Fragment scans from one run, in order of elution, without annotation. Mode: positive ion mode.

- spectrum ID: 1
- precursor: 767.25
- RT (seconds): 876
117.0717 / 11.6, 286.2203 / 7.1
328.2660 / 100.0, 329.2711 / 24.7
330.2675 / 4.3, 346.2755 / 10.3
368.2574 / 8.1

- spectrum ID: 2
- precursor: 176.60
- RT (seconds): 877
60.0400 / 6.4, 60.0433 / 9.1
65.0374 / 10.9, 65.0396 / 6.4
69.0433 / 6.4, 69.0679 / 12.7
69.0714 / 9.1, 70.0620 / 8.1
75.0241 / 100.0, 76.0268 / 8.1
77.0213 / 6.4, 77.0362 / 7.4
77.0399 / 9.2, 79.0536 / 7.2
80.0474 / 6.4, 91.0515 / 17.7
91.0555 / 20.4, 98.9578 / 7.3
98.9606 / 8.2, 98.9634 / 7.3
105.0689 / 7.2, 119.0467 / 13.8
119.0498 / 16.7, 119.0529 / 9.2
121.0295 / 7.2, 149.0223 / 51.3
149.0310 / 15.2, 150.0244 / 7.2

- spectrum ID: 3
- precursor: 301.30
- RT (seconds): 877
75.0253 / 70.6, 76.0244 / 3.5
76.0268 / 4.0, 88.0550 / 3.7
88.0576 / 3.5, 242.2294 / 16.5
243.2293 / 3.5, 243.2381 / 3.3
286.2197 / 100.0, 286.2411 / 3.1
287.2252 / 28.6, 288.2085 / 5.2
288.2133 / 5.7, 288.2205 / 8.8
288.2277 / 4.7

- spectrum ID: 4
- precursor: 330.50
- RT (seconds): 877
75.0241 / 100.0, 76.0244 / 32.6
77.0213 / 14.3, 117.0713 / 30.5
118.0715 / 4.8, 242.2272 / 23.2
243.2249 / 7.5, 243.2337 / 12.5
286.2173 / 36.8, 287.2204 / 16.7
288.2181 / 14.8, 328.2628 / 8.7

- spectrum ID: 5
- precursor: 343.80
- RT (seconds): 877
75.0241 / 100.0, 76.0256 / 3.9
117.0713 / 22.4, 230.2095 / 4.2
242.2272 / 12.0, 286.2173 / 58.4
287.2204 / 20.7, 288.2181 / 7.5
288.2229 / 6.4

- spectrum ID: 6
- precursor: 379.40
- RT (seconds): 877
75.0253 / 52.3, 75.0314 / 9.2
76.0256 / 4.5, 117.0728 / 18.1
149.0206 / 4.5, 195.1209 / 4.5
230.2052 / 3.9, 242.2294 / 5.8
286.2149 / 46.2, 286.2435 / 6.9
287.2133 / 24.1, 288.2181 / 5.1
328.2679 / 13.5, 329.2679 / 7.1
338.3467 / 5.1, 352.2798 / 4.5
368.2594 / 100.0, 369.2643 / 30.6
370.2489 / 10.3

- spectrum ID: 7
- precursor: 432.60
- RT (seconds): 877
75.0253 / 22.3, 85.1020 / 12.4
87.0414 / 12.4, 89.0584 / 37.2
117.0682 / 15.2, 133.0108 / 32.0
133.0808 / 42.8, 135.1143 / 9.7
145.1002 / 9.7, 149.0223 / 19.8
149.0464 / 100.0, 150.0417 / 22.0
239.1440 / 42.5, 286.2197 / 20.7
328.2628 / 16.5, 336.3234 / 9.7
360.2347 / 82.7, 361.2393 / 27.2
362.2346 / 12.4, 368.2567 / 13.8

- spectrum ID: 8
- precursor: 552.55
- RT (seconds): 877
75.0241 / 26.7, 89.0584 / 49.3
117.0713 / 40.1, 133.0841 / 60.6
177.1111 / 20.2, 186.2206 / 9.2
283.1686 / 25.6, 286.2173 / 100.0
287.2204 / 25.4, 327.2005 / 38.9
328.2603 / 36.2, 328.2730 / 37.5
329.2730 / 13.8, 346.2774 / 40.0
347.2703 / 10.5, 368.2648 / 19.4
371.2266 / 15.5, 399.1459 / 10.6
438.1635 / 9.2, 438.1812 / 12.6
526.4319 / 11.3

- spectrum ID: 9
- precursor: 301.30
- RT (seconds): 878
75.0254 / 73.2, 76.0244 / 6.2
88.0563 / 3.7, 242.2273 / 21.6
243.2338 / 3.4, 286.2197 / 100.0
287.2205 / 31.2, 287.2420 / 3.2
288.2181 / 8.6

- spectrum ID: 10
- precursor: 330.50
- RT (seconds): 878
75.0242 / 100.0, 76.0257 / 28.2
77.0214 / 12.1, 117.0713 / 24.0
118.0731 / 4.0, 242.2273 / 21.4
286.2173 / 33.4, 287.2205 / 14.8
288.2181 / 4.2, 328.2628 / 7.2

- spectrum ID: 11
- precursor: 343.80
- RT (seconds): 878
75.0242 / 100.0, 76.0244 / 4.2
76.0269 / 3.9, 117.0713 / 17.4
230.2117 / 3.4, 242.2295 / 9.2
286.2173 / 50.6, 287.2205 / 15.8
288.2158 / 3.3, 288.2206 / 3.3
328.2628 / 3.1

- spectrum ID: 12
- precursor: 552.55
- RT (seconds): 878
75.0242 / 22.6, 89.0572 / 46.5
117.0713 / 34.4, 133.0841 / 58.2
177.1111 / 23.2, 283.1734 / 37.6
283.1829 / 25.3, 286.2173 / 100.0
286.2412 / 16.5, 287.2205 / 25.5
327.2006 / 35.2, 328.2679 / 41.0
329.2654 / 13.1, 346.2801 / 43.6
347.2887 / 12.5, 368.2486 / 15.5
368.2675 / 17.7, 371.2130 / 10.2
399.1459 / 12.3, 399.1571 / 13.1
438.1812 / 13.1, 526.4318 / 12.5

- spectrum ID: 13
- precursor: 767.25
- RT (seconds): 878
75.0254 / 3.4, 117.0728 / 13.9
286.2173 / 7.8, 286.2221 / 7.9
328.2628 / 100.0, 329.2679 / 23.4
330.2643 / 3.9, 330.2695 / 4.2
346.2722 / 9.4, 346.2774 / 9.3
368.2513 / 5.2, 368.2567 / 6.9

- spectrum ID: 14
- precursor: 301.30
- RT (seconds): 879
71.0858 / 3.1, 74.0415 / 3.8
75.0242 / 89.6, 76.0232 / 6.0
76.0269 / 3.8, 88.0563 / 5.4
118.0317 / 3.3, 242.2294 / 20.1
243.2227 / 4.2, 243.2271 / 5.4
243.2337 / 4.5, 286.2196 / 100.0
287.2060 / 6.1, 287.2203 / 29.3
288.2132 / 7.0, 288.2180 / 8.4
288.2324 / 3.8

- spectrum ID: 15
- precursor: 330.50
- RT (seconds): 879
75.0242 / 100.0, 76.0257 / 27.2
77.0226 / 12.8, 117.0713 / 26.4
118.0715 / 3.5, 242.2294 / 22.2
243.2337 / 9.1, 286.2172 / 35.2
287.2203 / 26.1, 288.2204 / 3.5
328.2627 / 7.9

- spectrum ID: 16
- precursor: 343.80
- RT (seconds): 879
75.0242 / 100.0, 76.0244 / 4.5
117.0713 / 18.6, 230.2116 / 3.1
242.2294 / 10.1, 286.2172 / 50.3
287.2203 / 14.4, 288.2180 / 3.3

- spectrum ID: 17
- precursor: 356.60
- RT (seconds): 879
71.0846 / 7.6, 75.0242 / 100.0
75.0278 / 54.1, 76.0244 / 6.0
81.0666 / 7.5, 115.0609 / 6.2
117.0667 / 21.9, 117.0728 / 37.5
118.0286 / 6.1, 128.0892 / 7.5
149.0447 / 9.1, 230.2073 / 7.5
242.2162 / 9.1, 242.2272 / 15.1
242.2337 / 7.5, 286.2148 / 83.7
286.2267 / 59.7, 286.2363 / 22.7
328.2601 / 9.1, 328.2652 / 9.1
346.2799 / 7.5, 352.2690 / 9.1
352.2717 / 9.1, 352.2796 / 18.1
352.2849 / 21.2, 352.2929 / 24.1
353.2837 / 7.5, 353.2917 / 9.1

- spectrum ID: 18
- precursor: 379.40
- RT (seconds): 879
67.0537 / 3.6, 75.0242 / 33.5
75.0339 / 4.6, 76.0281 / 5.9
89.0585 / 5.3, 117.0713 / 17.2
133.0857 / 4.2, 149.1308 / 4.2
195.1209 / 4.7, 242.2228 / 5.3
286.2196 / 49.6, 286.2363 / 12.2
287.2227 / 18.4, 287.2442 / 4.0
288.2108 / 5.3, 288.2324 / 3.6
328.2652 / 18.6, 329.2652 / 4.7
338.3414 / 5.9, 352.2743 / 6.5
368.2538 / 100.0, 368.2890 / 4.2
369.2641 / 32.0, 370.2623 / 10.7

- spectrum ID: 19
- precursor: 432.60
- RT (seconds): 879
75.0266 / 14.0, 87.0427 / 8.0
89.0585 / 26.1, 95.0818 / 8.0
133.0109 / 24.3, 133.0824 / 30.1
134.0132 / 8.0, 149.0224 / 11.8
149.0430 / 100.0, 150.0434 / 16.1
151.0403 / 11.5, 177.1073 / 9.2
195.1288 / 9.2, 239.1483 / 41.4
286.2148 / 18.3, 328.2601 / 14.9
360.2425 / 55.0, 361.2284 / 23.1
361.2418 / 17.4, 362.2371 / 10.3
368.2619 / 12.6, 402.2826 / 8.0

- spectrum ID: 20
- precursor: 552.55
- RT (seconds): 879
75.0229 / 27.0, 89.0585 / 46.8
117.0743 / 40.3, 133.0857 / 52.1
177.1110 / 21.4, 248.0174 / 9.8
283.1732 / 34.0, 286.2196 / 100.0
287.2227 / 20.0, 327.1978 / 25.4
328.2627 / 35.3, 329.2678 / 9.7
346.2799 / 44.5, 368.2565 / 24.4
399.1485 / 11.1, 438.1809 / 14.8
440.1703 / 11.1, 526.4153 / 11.9
526.4380 / 9.9

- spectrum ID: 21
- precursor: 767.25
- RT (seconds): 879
117.0713 / 9.9, 286.2196 / 5.8
328.2652 / 100.0, 329.2703 / 22.1
330.2667 / 4.0, 346.2773 / 10.9
368.2565 / 6.0, 368.2619 / 5.4

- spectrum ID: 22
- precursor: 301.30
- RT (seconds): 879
74.0404 / 3.6, 75.0255 / 64.3
76.0270 / 4.5, 77.0203 / 3.8
88.0551 / 4.8, 242.2253 / 18.6
242.2340 / 18.9, 243.2229 / 3.1
243.2361 / 3.5, 286.2175 / 100.0
287.2206 / 29.3, 288.2207 / 9.6

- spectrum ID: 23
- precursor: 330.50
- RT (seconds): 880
75.0243 / 100.0, 76.0258 / 27.4
77.0228 / 13.4, 117.0714 / 38.5
118.0732 / 4.1, 242.2296 / 21.8
243.2273 / 6.8, 243.2317 / 8.6
243.2361 / 8.3, 286.2175 / 35.0
287.2206 / 13.8, 288.2183 / 4.0
328.2630 / 7.6

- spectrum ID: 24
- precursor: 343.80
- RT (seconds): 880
75.0243 / 100.0, 76.0246 / 3.2
117.0714 / 17.8, 242.2274 / 8.7
242.2318 / 8.2, 286.2175 / 48.8
287.2230 / 14.2

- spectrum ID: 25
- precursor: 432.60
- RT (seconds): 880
75.0255 / 15.8, 89.0560 / 24.1
95.0820 / 7.8, 133.0127 / 18.9
133.0843 / 23.8, 149.0415 / 100.0
149.0570 / 14.4, 150.0402 / 16.7
151.0405 / 10.0, 177.1150 / 11.1
239.1485 / 34.4, 240.1486 / 8.9
286.2199 / 14.4, 328.2604 / 8.9
328.2707 / 13.3, 329.2707 / 8.9
360.2348 / 57.3, 361.2234 / 12.3
361.2368 / 17.9, 362.2321 / 8.9
368.2487 / 10.0

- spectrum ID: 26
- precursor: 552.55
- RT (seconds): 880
75.0255 / 23.7, 89.0600 / 36.0
117.0714 / 38.7, 133.0843 / 45.8
177.1113 / 24.8, 283.1736 / 35.2
286.2199 / 100.0, 287.2158 / 23.4
327.2007 / 25.8, 328.2630 / 45.3
329.2655 / 11.4, 346.2802 / 47.9
347.2731 / 12.4, 368.2542 / 13.7
368.2704 / 13.7, 371.2132 / 9.2
399.1488 / 9.9, 438.1843 / 9.2
440.1766 / 9.9, 487.3437 / 9.4

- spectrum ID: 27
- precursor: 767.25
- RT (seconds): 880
117.0714 / 10.8, 286.2175 / 8.3
328.2630 / 100.0, 329.2681 / 30.0
330.2645 / 4.7, 346.2750 / 10.0
368.2542 / 5.9, 368.2596 / 5.8

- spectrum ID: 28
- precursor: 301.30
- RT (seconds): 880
75.0256 / 89.7, 76.0234 / 5.8
76.0271 / 6.5, 88.0566 / 5.2
242.2188 / 6.9, 242.2298 / 18.3
243.2275 / 3.8, 243.2319 / 4.9
243.2384 / 3.5, 286.2176 / 100.0
287.2231 / 55.7, 288.2160 / 7.5
288.2208 / 8.7, 288.2256 / 9.4
288.2304 / 4.5

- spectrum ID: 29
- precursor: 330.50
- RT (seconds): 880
75.0244 / 100.0, 76.0247 / 32.0
77.0229 / 14.5, 117.0716 / 29.6
118.0733 / 5.2, 242.2276 / 24.8
286.2176 / 37.9, 287.2207 / 17.3
288.2160 / 4.5, 328.2631 / 9.2

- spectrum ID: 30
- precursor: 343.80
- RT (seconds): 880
75.0244 / 100.0, 76.0247 / 4.2
117.0716 / 19.4, 230.2098 / 3.1
242.2298 / 9.4, 286.2176 / 45.5
287.2207 / 14.4, 288.2208 / 3.5

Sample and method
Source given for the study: Water
Preparation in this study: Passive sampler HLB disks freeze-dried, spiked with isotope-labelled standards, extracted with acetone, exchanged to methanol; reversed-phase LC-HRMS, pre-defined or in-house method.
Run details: method: in-house method, reversed-phase LC-HRMS; material: river water passive sampler extract
Keywords: Network
